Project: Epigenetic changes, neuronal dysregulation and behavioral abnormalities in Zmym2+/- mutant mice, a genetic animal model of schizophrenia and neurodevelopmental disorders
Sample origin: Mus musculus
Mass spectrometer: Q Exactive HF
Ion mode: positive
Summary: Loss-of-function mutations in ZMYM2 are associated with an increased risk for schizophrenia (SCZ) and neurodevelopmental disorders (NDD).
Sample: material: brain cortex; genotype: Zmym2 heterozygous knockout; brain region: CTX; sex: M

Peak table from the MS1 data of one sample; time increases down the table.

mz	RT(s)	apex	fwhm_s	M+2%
165.114	382	2.1e6	2	-
159.028	382	1.0e6	1	-
291.070	382	9.8e5	6	-
125.071	382	6.2e5	6	-
307.044	382	4.6e5	9	-
365.105	382	4.2e5	4	-
245.074	382	4.1e5	4	-
118.065	382	2.8e5	18	-
156.138	382	4.4e5	18	-
265.089	382	3.6e5	5	-
266.075	382	2.8e5	6	-
255.059	382	2.6e5	4	-
87.055	382	6.4e5	2	-
128.018	383	7.5e5	6	-
118.086	383	3.5e5	13	-
165.114	383	2.1e6	2	-
148.060	383	9.9e5	3	-
159.028	383	9.4e5	3	-
159.113	383	5.2e5	18	-
125.084	383	3.0e5	3	-
194.093	384	1.1e6	7	-
116.107	384	2.6e6	10	-
454.293	385	2.3e6	4	4
207.124	385	2.6e5	20	-
196.170	385	9.6e5	5	-
125.108	385	3.3e5	11	-
182.985	385	6.3e5	14	-
125.084	385	3.5e5	2	-
247.166	385	2.6e5	24	-
159.028	386	6.8e5	3	-
87.055	386	7.1e5	3	-
116.107	386	2.9e6	2	-
100.076	386	2.1e6	11	-
154.072	386	1.8e6	4	-
177.102	386	1.4e6	3	-
231.124	386	2.4e5	21	-
159.113	386	5.2e5	3	-
141.959	386	4.1e5	11	-
306.264	386	4.0e5	7	-
103.956	386	2.5e5	7	-
194.093	387	1.1e6	3	-
148.004	387	5.6e5	3	-
145.097	387	3.5e5	6	-
159.113	387	5.2e5	8	-
181.097	387	2.7e5	8	-
476.306	387	2.6e5	4	-
198.185	388	1.7e6	13	-
114.066	388	5.6e5	13	-
196.170	388	9.8e5	8	-
125.084	388	3.7e5	3	-
125.071	388	5.6e5	1	-
199.108	388	3.9e5	22	-
74.096	388	3.6e5	17	-
118.086	388	3.2e5	9	-
125.090	389	2.1e6	2	-
125.108	389	3.7e5	8	-
111.092	389	1.5e6	12	-
97.076	389	4.9e5	16	-
148.004	389	4.8e5	3	-
293.084	389	2.5e5	5	-
125.071	390	5.0e5	4	-
104.071	390	3.5e5	6	-
125.084	390	3.2e5	1	-
151.075	391	9.4e5	2	-
116.107	391	2.9e6	2	-
165.114	391	1.7e6	3	-
146.980	391	1.2e6	1	-
168.102	391	1.0e6	2	-
74.096	391	3.2e5	3	-
151.075	392	1.2e6	2	-
182.985	392	5.9e5	3	-
125.084	392	3.2e5	2	-
141.959	392	3.5e5	3	-
145.097	392	3.3e5	2	-
104.071	392	2.9e5	2	-
125.084	392	3.2e5	2	-
125.090	393	1.8e6	2	-
111.092	393	1.3e6	2	-
130.050	393	4.5e5	1	-
230.140	393	2.8e5	9	-
87.055	394	4.0e5	3	-
158.027	394	3.7e5	3	-
216.085	394	3.6e5	14	-
116.107	394	2.1e6	2	-
165.114	394	1.2e6	2	-
196.170	394	7.6e5	1	-
184.073	394	3.4e5	2	-
790.574	395	8.1e5	3	-
101.071	396	2.7e6	2	-
100.076	396	1.3e6	7	-
198.185	396	1.1e6	1	-
114.066	396	1.4e6	1	-
331.259	396	2.6e5	3	-
205.097	396	2.4e5	1	-
766.574	396	6.4e5	4	-
116.107	397	8.6e5	1	-
89.617	397	2.7e5	1	-
205.097	397	1.4e6	1	-
184.073	397	6.9e5	3	-
227.125	397	3.3e5	1	-
188.071	398	8.7e5	1	-
137.046	398	5.0e5	1	-
89.617	398	4.1e5	3	-
87.062	399	7.6e5	1	-
797.588	399	3.1e5	4	-
794.605	399	3.1e5	8	-
205.097	399	2.7e6	2	1
188.071	399	1.2e6	2	-
448.342	399	5.1e5	4	-
184.073	399	8.1e5	2	-
227.125	400	2.2e6	3	-
796.584	400	5.4e5	4	-
792.589	400	4.8e5	4	-
783.605	400	3.2e5	3	-
87.063	400	7.8e5	3	-
195.643	400	5.1e5	4	-
87.173	400	3.1e5	4	-
195.894	400	2.4e5	4	-
86.951	400	1.6e6	3	-
87.062	400	1.2e6	3	-
195.640	400	7.1e5	4	-
195.891	400	3.6e5	4	-
115.063	400	3.0e5	3	-
86.950	400	2.6e6	3	-
780.553	400	1.5e6	4	-
768.589	400	9.6e5	4	-
428.373	400	8.1e5	3	-
289.047	400	2.9e5	5	-
783.529	400	2.7e5	4	-
87.398	401	5.5e5	1	-
144.982	401	3.8e5	7	-
111.092	401	3.9e5	6	-
769.593	401	5.1e5	4	14
87.174	401	3.5e5	5	-
84.508	402	6.6e5	1	-
125.091	402	4.6e5	6	-
100.076	402	1.1e6	3	-
744.590	402	7.5e5	4	-
136.048	402	2.6e5	5	-
87.511	402	2.5e5	3	-
87.622	402	1.8e6	2	-
101.071	402	1.6e6	4	-
87.623	402	9.8e5	3	-
87.398	402	8.9e5	3	-
87.734	402	8.4e5	3	-
87.399	402	5.4e5	3	-
87.735	402	5.0e5	3	-
197.152	402	4.8e5	3	-
87.510	402	4.0e5	4	-
197.155	402	3.1e5	3	-
87.622	403	1.7e6	3	-
426.357	403	8.6e5	3	7
772.582	403	4.2e5	4	-
772.620	403	2.6e5	6	-
774.600	403	2.0e6	4	12
126.022	403	6.7e5	6	-
146.092	403	6.0e5	3	-
764.594	403	4.6e5	2	-
774.635	404	3.0e5	4	-
761.534	404	2.4e5	2	-
190.144	405	2.0e6	5	-
84.731	405	7.9e5	5	-
761.546	405	7.5e5	5	-
84.620	405	2.4e6	5	-
190.395	405	9.3e5	5	-
190.398	405	7.2e5	5	-
190.147	405	1.9e6	5	-
84.284	405	2.9e5	6	-
761.620	406	4.5e5	4	-
84.843	406	2.9e5	4	-
81.617	406	1.8e6	1	-
84.732	406	9.5e5	5	-
100.076	406	9.6e5	2	-
84.732	406	2.6e5	6	-
746.570	407	1.4e6	6	-
748.584	407	9.8e5	5	17
101.071	407	8.2e5	4	-
81.505	407	2.8e5	6	-
81.393	408	6.5e5	6	-
81.394	408	4.8e5	6	-
100.076	408	8.9e5	1	-
81.729	409	2.4e6	5	-
730.539	409	3.4e5	7	-
81.729	409	2.8e6	3	-
183.640	409	1.7e6	5	-
183.643	409	1.3e6	5	-
183.891	409	7.9e5	5	-
81.840	409	6.8e5	5	-
183.894	409	5.7e5	5	-
81.841	409	4.4e5	3	-
719.578	409	4.1e5	8	-
400.342	409	1.2e6	5	-
184.074	410	1.4e6	12	-
735.603	410	5.5e5	4	-
100.076	410	1.1e6	2	-
722.597	410	3.8e5	4	-
128.131	410	7.9e5	1	-
718.574	410	7.7e5	9	-
721.594	411	1.4e6	4	-
173.130	411	1.1e6	1	-
704.522	411	5.7e5	3	-
81.618	411	2.7e6	1	-
78.503	411	6.5e5	4	-
78.503	411	4.5e5	4	-
127.125	411	4.1e5	1	-
78.614	411	2.8e5	3	-
692.558	411	5.8e5	3	15
319.166	411	2.9e5	5	-
101.071	411	2.9e6	3	-
100.076	411	1.4e6	2	-
745.560	411	3.2e5	4	-
173.130	412	2.9e6	1	-
127.125	412	6.8e5	1	-
90.091	412	4.5e5	4	-
754.534	412	4.2e5	7	-
103.054	412	2.6e5	4	-
198.185	412	1.3e6	7	-
129.135	412	4.4e5	3	-
111.092	412	2.8e5	9	-
728.520	413	6.3e5	5	-
757.052	413	3.8e5	4	-
784.579	413	3.1e5	7	-
755.539	413	2.4e5	6	-
678.506	413	4.6e5	4	-
769.558	413	4.2e5	5	-
74.096	413	4.1e5	2	-
196.170	413	7.4e5	8	-
167.090	414	2.3e6	3	-
88.076	414	2.8e5	5	-
331.259	414	7.3e5	4	-
165.114	414	4.3e5	7	-
83.060	414	3.7e5	4	-
116.107	414	1.9e6	3	-
146.165	414	7.2e5	2	-
144.982	415	5.4e5	4	-
97.076	415	3.0e5	4	-
83.060	415	3.6e5	2	-
81.618	415	3.2e5	2	-
87.055	415	2.8e5	3	-
182.081	415	2.0e6	1	-
114.066	415	1.4e6	10	-
198.185	415	1.3e6	8	-
146.165	415	9.3e5	1	-
158.027	415	3.5e5	13	-
118.065	415	2.4e5	11	-
120.081	415	1.0e6	2	-
196.170	415	8.3e5	4	-
90.091	415	3.7e5	6	-
102.074	415	2.6e5	1	-
118.086	416	2.5e5	6	-
74.096	416	7.1e5	3	-
97.076	416	3.2e5	1	-
136.076	416	3.0e5	2	-
372.310	416	1.2e6	4	-
120.081	416	5.4e5	2	-
100.076	417	1.7e6	7	-
144.982	417	5.8e5	3	-
406.132	417	3.4e5	4	-
123.056	417	2.6e5	9	-
136.048	417	2.5e5	14	-
146.980	417	2.7e5	6	-
74.096	418	1.1e6	2	-
165.055	418	6.2e5	3	-
83.060	418	3.4e5	1	-
87.055	418	3.7e5	3	-
97.076	418	3.3e5	4	-
226.045	418	2.8e5	4	-
146.165	418	1.3e6	3	-
288.289	418	8.7e5	40	-
165.055	418	5.2e5	2	-
186.124	418	3.9e5	6	13
165.114	418	3.4e5	3	-
316.321	418	2.9e5	51	-
146.980	418	2.6e5	2	-
148.060	419	2.7e5	2	-
74.096	420	1.7e6	2	-
146.165	420	1.5e6	2	-
125.071	420	2.6e5	9	-
146.980	420	2.8e5	2	-
148.060	420	4.4e5	1	-
87.055	420	4.2e5	3	-
116.107	421	1.3e6	4	-
158.154	421	4.3e5	1	-
343.295	421	2.6e5	4	-
100.076	421	1.6e6	4	-
186.124	421	3.9e5	3	-
365.277	421	3.8e5	4	-
165.114	421	2.8e5	10	-
158.027	422	2.7e5	4	-
74.096	422	2.6e6	1	-
144.982	422	5.4e5	2	-
182.081	422	5.2e5	2	-
87.055	422	3.8e5	2	-
158.154	422	8.2e5	2	-
138.128	422	3.3e5	4	-
198.185	423	1.2e6	3	-
186.124	423	4.1e5	2	-
305.098	423	1.8e6	6	1
148.060	423	6.7e5	5	-
327.080	423	4.5e5	7	-
349.061	423	2.6e5	6	-
144.982	423	5.8e5	3	-
102.074	423	3.2e5	1	-
146.980	423	2.7e5	13	-
125.071	423	2.6e5	3	-
196.170	423	8.0e5	4	-
230.140	423	3.3e5	19	-
132.102	424	8.5e5	1	-
189.087	424	2.5e5	1	-
146.165	424	1.5e6	3	-
198.185	424	1.3e6	2	-
114.066	424	1.1e6	2	-
186.124	424	4.7e5	3	-
189.087	425	4.4e5	1	-
125.071	425	2.5e5	8	-
102.128	425	2.4e5	5	-
176.066	425	3.3e5	1	-
86.096	426	2.6e6	3	-
189.087	426	5.8e5	2	-
87.055	426	4.9e5	5	-
144.982	426	4.8e5	4	-
90.091	427	1.4e6	2	-
198.185	427	1.4e6	2	-
189.087	427	5.2e5	1	-
211.069	427	2.8e5	3	-
100.076	427	1.6e6	4	-
133.105	427	1.2e6	4	-
176.066	427	6.1e5	3	-
186.124	427	3.9e5	2	-
137.046	428	5.0e5	4	-
159.028	428	3.2e5	4	-
123.056	428	2.8e5	19	-
100.076	428	1.6e6	2	-
295.166	428	2.7e5	31	-
150.058	429	2.5e6	1	-
146.165	429	1.2e6	2	-
133.032	429	3.4e5	1	-
186.124	430	4.5e5	8	-
116.107	430	4.1e5	2	-
198.185	430	1.2e6	1	-
133.032	430	7.4e5	1	-
87.055	430	4.1e5	4	-
75.100	430	2.6e5	2	-
146.165	431	1.2e6	4	-
104.053	431	3.7e5	2	-
114.066	431	9.7e5	4	-
100.076	431	1.5e6	2	-
75.100	431	2.9e5	1	-
196.170	431	7.7e5	2	-
759.637	431	4.6e5	6	13
104.053	431	4.0e5	1	6
194.022	431	3.5e5	4	4
151.062	431	3.3e5	5	-
198.185	432	1.2e6	2	-
133.032	432	9.4e5	3	5
152.054	432	2.8e5	5	-
757.621	432	2.4e5	5	-
102.128	432	5.3e5	7	-
116.107	433	3.3e5	6	-
75.100	433	2.8e5	1	-
102.128	433	5.9e5	1	-
81.288	433	4.2e5	2	-
133.032	434	6.6e5	2	-
137.046	434	2.8e5	2	-
367.150	434	2.8e5	4	-
81.400	435	4.7e5	3	-
769.561	435	3.1e5	5	9
133.105	435	7.4e5	4	-
100.076	435	1.6e6	2	-
184.073	435	1.2e6	3	-
81.288	435	1.1e6	4	-
752.575	435	7.3e5	5	-
81.289	435	6.0e5	4	-
81.399	435	5.0e5	2	-
754.088	435	4.4e5	4	-
81.064	435	3.5e5	4	-
182.899	435	3.0e5	4	-
86.096	437	2.7e6	2	-
100.076	437	1.6e6	4	-
751.571	437	1.5e6	5	-
198.185	437	1.2e6	2	-
114.066	437	8.3e5	1	-
196.170	437	7.5e5	5	-
81.288	437	6.6e5	2	-
102.128	437	7.1e5	2	-
124.087	438	2.7e6	2	-
114.066	438	8.9e5	2	-
146.165	438	8.6e5	2	-
198.185	438	1.3e6	2	-
124.087	439	2.8e6	1	-
116.107	439	2.6e5	2	-
124.087	439	2.8e6	1	-
703.574	439	2.0e6	5	10
186.124	439	4.3e5	3	-
725.557	439	3.3e5	4	9
146.165	440	1.0e6	2	-
102.128	440	8.4e5	2	-
116.107	440	2.4e5	1	-
158.027	440	3.0e5	16	-
100.076	441	1.5e6	4	-
